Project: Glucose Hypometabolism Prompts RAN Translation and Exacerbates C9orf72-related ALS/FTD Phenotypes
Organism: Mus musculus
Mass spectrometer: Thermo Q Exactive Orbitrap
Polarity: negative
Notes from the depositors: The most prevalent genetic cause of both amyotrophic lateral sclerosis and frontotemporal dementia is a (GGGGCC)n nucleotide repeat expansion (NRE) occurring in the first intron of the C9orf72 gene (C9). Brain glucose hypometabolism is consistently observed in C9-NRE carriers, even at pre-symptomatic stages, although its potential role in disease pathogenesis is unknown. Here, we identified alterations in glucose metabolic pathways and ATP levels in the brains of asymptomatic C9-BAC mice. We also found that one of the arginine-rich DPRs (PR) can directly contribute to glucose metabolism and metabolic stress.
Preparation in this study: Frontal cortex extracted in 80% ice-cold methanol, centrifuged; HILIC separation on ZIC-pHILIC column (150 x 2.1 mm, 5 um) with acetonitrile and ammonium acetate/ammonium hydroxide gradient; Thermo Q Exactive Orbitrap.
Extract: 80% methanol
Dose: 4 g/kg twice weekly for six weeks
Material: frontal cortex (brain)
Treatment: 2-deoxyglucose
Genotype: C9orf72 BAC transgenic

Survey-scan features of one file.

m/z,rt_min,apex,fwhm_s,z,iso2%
404.060,12.02,9.2e5,11,1,-
130.051,12.04,1.4e7,6,1,1
174.032,12.04,5.1e6,14,-,-
174.030,12.04,1.8e6,13,-,-
558.063,12.04,1.6e6,14,1,6
418.076,12.04,8.6e5,12,1,-
114.020,12.06,6.0e6,7,1,-
256.044,12.06,5.2e5,19,-,-
174.358,12.06,4.4e5,16,-,-
174.041,12.08,8.1e8,13,1,1
349.089,12.08,4.4e6,14,1,2
115.004,12.08,1.8e6,14,-,-
112.040,12.08,1.5e6,7,-,-
88.040,12.08,1.3e6,7,-,-
130.051,12.10,1.6e7,10,1,1
156.030,12.10,4.5e6,13,1,-
175.038,12.10,3.5e6,14,-,-
371.071,12.10,1.5e6,14,1,-
174.018,12.12,5.6e5,12,-,-
173.727,12.12,5.5e5,16,-,-
174.067,12.12,4.7e5,8,-,-
174.022,12.14,5.7e5,14,-,-
173.978,12.16,1.9e6,11,-,-
157.123,12.16,3.8e5,174,-,-
128.035,12.18,5.3e6,110,-,-
323.029,12.18,1.2e6,12,-,-
426.022,12.24,3.7e6,13,1,3
117.019,12.24,7.8e5,20,-,-
141.017,12.26,1.5e6,19,-,-
333.059,12.26,1.3e6,12,1,-
101.024,12.28,8.0e5,20,-,-
131.035,12.28,4.2e5,28,-,-
174.103,12.30,4.0e5,10,-,-
445.053,12.32,1.5e6,11,1,3
112.052,12.32,7.2e5,7,-,-
129.019,12.34,1.2e6,18,-,-
88.040,12.34,4.2e5,12,-,-
191.020,12.36,2.3e6,21,1,2
130.087,12.36,7.5e5,98,-,-
140.012,12.36,6.6e5,14,-,-
96.969,12.38,2.1e6,4,-,-
209.030,12.38,8.0e5,18,1,-
88.004,12.38,6.1e5,6,-,-
606.074,12.40,4.4e6,10,1,5
347.040,12.40,3.0e6,10,1,2
112.986,12.42,4.9e5,53,-,-
96.969,12.44,4.6e7,5,-,-
272.018,12.44,1.3e6,9,1,2
445.017,12.44,7.7e5,10,1,-
288.997,12.44,6.5e5,9,1,-
307.007,12.44,4.9e5,9,-,-
178.973,12.48,7.5e5,30,-,-
118.023,12.48,3.9e5,5,-,-
96.969,12.50,5.9e7,14,1,1
292.923,12.50,1.6e7,14,1,3
89.024,12.50,5.5e6,16,-,-
78.959,12.50,3.0e6,15,-,-
229.012,12.50,2.3e6,16,1,2
390.900,12.50,1.9e6,12,-,-
414.846,12.50,9.3e5,12,1,-
216.928,12.50,5.4e5,17,-,-
488.877,12.50,4.5e5,11,-,-
412.882,12.50,4.3e5,25,-,-
194.946,12.52,5.9e7,12,1,2
176.936,12.52,1.8e7,12,1,2
326.989,12.52,1.6e6,14,1,-
512.822,12.52,1.5e6,15,1,5
88.004,12.52,6.3e5,14,-,-
156.991,12.52,5.7e5,19,-,-
132.946,12.52,5.3e5,15,-,-
314.905,12.52,4.8e5,20,-,-
174.947,12.55,1.2e6,19,-,-
322.044,12.55,4.0e5,14,1,-
117.019,12.59,3.6e7,11,1,1
73.029,12.59,8.3e5,11,1,-
99.009,12.59,4.9e5,16,-,-
89.024,12.61,5.3e6,11,-,-
147.030,12.63,1.3e7,13,1,1
129.019,12.63,1.6e6,24,1,-
245.007,12.63,4.8e5,13,1,-
356.999,12.63,4.0e5,15,1,6
259.022,12.65,8.0e5,20,1,29
560.140,12.69,3.8e5,13,1,-
196.895,12.71,4.8e5,20,-,-
89.024,12.78,4.9e6,13,-,-
135.030,12.84,2.6e6,31,1,-
207.015,12.84,1.1e6,42,1,2
334.880,12.86,5.8e5,23,-,-
289.033,12.86,5.4e5,12,-,-
103.004,12.97,1.4e6,14,1,-
254.913,12.97,1.2e6,19,-,-
314.880,12.97,4.5e5,17,-,-
145.014,13.05,2.8e6,9,1,-
101.024,13.05,1.2e6,41,1,-
338.989,13.05,7.3e5,10,1,-
241.012,13.08,1.4e6,10,1,2
89.024,13.16,5.3e6,20,-,-
133.054,13.18,4.5e5,6,-,-
362.051,13.20,5.8e6,12,1,2
133.014,13.22,1.5e8,12,1,1
275.022,13.22,6.6e6,9,1,2
308.992,13.22,1.8e6,9,1,3
274.025,13.22,1.5e6,9,-,-
386.969,13.22,9.5e5,9,1,1
89.024,13.26,5.5e6,10,-,-
130.087,13.26,7.6e5,114,-,-
116.072,13.26,5.2e5,11,-,-
133.055,13.28,4.7e5,9,-,-
316.954,13.30,5.2e5,24,-,-
565.047,13.32,2.4e6,13,1,5
314.965,13.39,1.3e6,19,1,6
88.004,13.39,5.8e5,56,-,-
115.004,13.41,1.6e7,13,1,1
71.014,13.41,7.5e5,19,1,-
182.997,13.41,4.1e5,11,1,5
236.988,13.45,8.1e5,20,-,-
89.024,13.47,4.8e6,10,-,-
275.089,13.54,1.7e6,12,1,1
229.035,13.56,3.9e5,13,1,-
259.022,13.65,3.5e6,12,1,2
337.000,13.65,4.5e5,12,1,4
199.969,13.69,4.1e5,14,1,9
89.024,13.73,4.5e6,37,-,-
207.015,13.75,1.5e6,20,1,2
135.030,13.78,4.0e6,30,1,2
611.145,13.80,9.0e5,14,1,9
152.986,13.84,4.3e5,13,1,4
184.986,13.91,6.6e5,22,1,-
96.970,13.93,1.7e6,36,-,-
174.947,13.93,5.6e5,47,-,-
252.924,14.00,4.7e5,42,-,-
236.023,14.08,1.6e6,10,1,4
124.040,14.21,4.7e5,281,-,-
303.083,14.26,1.4e7,15,1,2
285.073,14.26,2.6e6,14,1,2
401.060,14.26,2.3e6,15,1,3
607.174,14.26,1.8e6,11,1,7
353.004,14.34,1.4e6,12,1,3
205.035,14.34,6.4e5,31,1,-
261.073,14.40,6.6e5,10,1,3
289.068,14.45,7.5e5,10,1,-
89.024,14.47,4.2e6,8,-,-
88.988,14.47,7.3e5,7,-,-
247.057,14.47,7.2e5,10,1,2
96.960,14.49,7.0e5,4,-,-
166.975,14.56,1.1e6,12,1,14
401.051,14.58,8.2e5,13,1,4
442.017,14.58,7.8e5,17,-,-
89.024,14.60,4.2e6,9,-,-
96.960,14.62,5.5e6,7,-,-
264.942,14.62,1.0e6,8,1,4
194.927,14.64,3.9e6,8,-,-
174.937,14.64,9.8e5,12,-,-
270.925,14.67,2.2e6,14,-,-
252.915,14.67,9.7e5,12,-,-
348.903,14.69,7.2e5,16,1,12
96.970,14.86,9.3e5,17,-,-
138.971,14.89,9.5e6,12,1,5
306.077,14.91,7.7e5,18,1,4
89.024,14.99,4.3e6,27,-,-
145.098,15.02,1.3e6,17,1,-
173.009,15.14,6.1e6,13,1,1
89.024,15.14,4.5e6,15,-,-
129.019,15.14,2.0e6,14,1,1
191.020,15.16,6.1e7,43,1,1
111.009,15.16,2.1e6,38,1,1
116.072,15.16,4.1e5,10,-,-
155.002,15.19,1.6e6,9,-,-
294.993,15.19,1.1e6,47,-,-
101.024,15.21,6.9e5,145,-,-
112.986,15.21,3.9e5,43,-,-
130.087,15.23,6.7e5,15,-,-
89.024,15.29,4.3e6,6,-,-
372.971,15.29,1.3e6,48,1,5
96.970,15.31,8.8e5,42,-,-
124.040,15.31,5.0e5,19,-,-
112.052,15.31,4.4e5,144,-,-
205.035,15.36,6.8e5,14,1,-
116.072,15.36,4.5e5,12,-,-
147.030,15.36,3.8e5,139,-,-
88.004,15.40,6.0e5,31,-,-
155.002,15.42,1.6e6,139,-,-
116.072,15.42,4.3e5,16,-,-
87.009,15.42,4.3e5,130,-,-
230.530,15.48,7.2e5,15,2,-
462.067,15.48,5.2e5,14,1,3
173.104,15.55,2.3e6,22,1,-
88.004,15.61,5.9e5,15,-,-
89.024,15.82,4.0e6,8,-,-
96.970,15.98,6.5e5,97,-,-
89.024,16.06,3.8e6,11,-,-
88.004,16.20,5.9e5,12,-,-
173.009,16.26,1.1e6,15,1,1
89.024,16.28,4.0e6,11,-,-
129.019,16.28,1.9e6,15,1,1
88.004,16.37,5.5e5,12,-,-
89.024,16.78,3.7e6,7,-,-
88.004,16.82,5.6e5,11,-,-
89.024,17.07,4.2e6,9,-,-
141.017,17.07,4.0e6,117,-,-
88.004,17.07,5.6e5,12,-,-
124.040,17.07,5.2e5,131,-,-
172.958,17.25,1.4e6,99,-,-
99.006,17.25,5.4e5,111,-,-
129.019,17.36,3.8e5,24,-,-
89.024,17.38,4.0e6,7,-,-
194.906,17.41,8.3e5,73,-,-
88.004,17.43,5.8e5,12,-,-
221.025,17.47,8.8e5,153,1,19
232.979,17.47,4.3e5,97,-,-
